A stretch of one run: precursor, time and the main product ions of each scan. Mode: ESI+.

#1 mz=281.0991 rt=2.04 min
70-100% | 100.0213,263.8986
30-70% | 132.0991,146.0252,264.1059,266.8609

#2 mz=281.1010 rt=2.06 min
70-100% | 146.0300
30-70% | 100.0248,146.0100
10-30% | 79.9739,91.0576,169.1612,176.9774,177.0370,259.0093,263.0793

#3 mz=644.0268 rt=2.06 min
70-100% | 644.0245
10-30% | 324.0905,359.9866,411.2589,480.1131,513.2363,546.1542,564.8829,582.2950,586.8176

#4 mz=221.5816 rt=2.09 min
70-100% | 148.0556
0-10% | 84.0519,108.0453,108.0544,165.0719,176.0527,177.0689,187.0828,189.9609,220.0105

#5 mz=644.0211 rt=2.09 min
70-100% | 644.0182
10-30% | 172.0739,295.0807,342.9497,415.4666,435.9519,574.0396,595.0153,605.1837
0-10% | 464.1607

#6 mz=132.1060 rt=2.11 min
70-100% | 86.0981
30-70% | 123.0809
10-30% | 114.0971

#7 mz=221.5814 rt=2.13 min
70-100% | 148.0510
30-70% | 176.0557
10-30% | 120.0498,130.0479,177.0619
0-10% | 115.0034,157.1050,178.0650,180.0440,187.0862

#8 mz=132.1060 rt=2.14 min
70-100% | 132.1024
10-30% | 86.0966,113.9629
0-10% | 114.9647

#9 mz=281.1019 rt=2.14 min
70-100% | 146.0287
30-70% | 81.0736
10-30% | 136.0720,159.0997,183.0951,204.0202,222.0803,232.9997,241.2482

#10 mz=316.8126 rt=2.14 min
70-100% | 263.1429
30-70% | 140.0700,168.0795,176.0946,221.1166,246.1145,307.6705
10-30% | 99.0559,102.0911,204.0916

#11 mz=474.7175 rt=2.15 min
70-100% | 160.0436
30-70% | 246.1266,263.1456,335.1020,351.1433
10-30% | 116.0710,148.0795,220.0456,257.1392,439.1995

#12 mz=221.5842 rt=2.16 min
70-100% | 148.0498
30-70% | 176.0584
10-30% | 102.0573,130.0528,178.0671
0-10% | 84.0471,106.0427,120.0468,134.0567,177.0669

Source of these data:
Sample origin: Homo sapiens
MS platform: maXis
Preparation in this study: Extraction followed a lab SOP for saliva extraction; LC-MS/MS on a maXis instrument.
Study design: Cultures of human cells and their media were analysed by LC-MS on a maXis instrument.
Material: cell culture
Method: maXis
Project: Human cell cultures
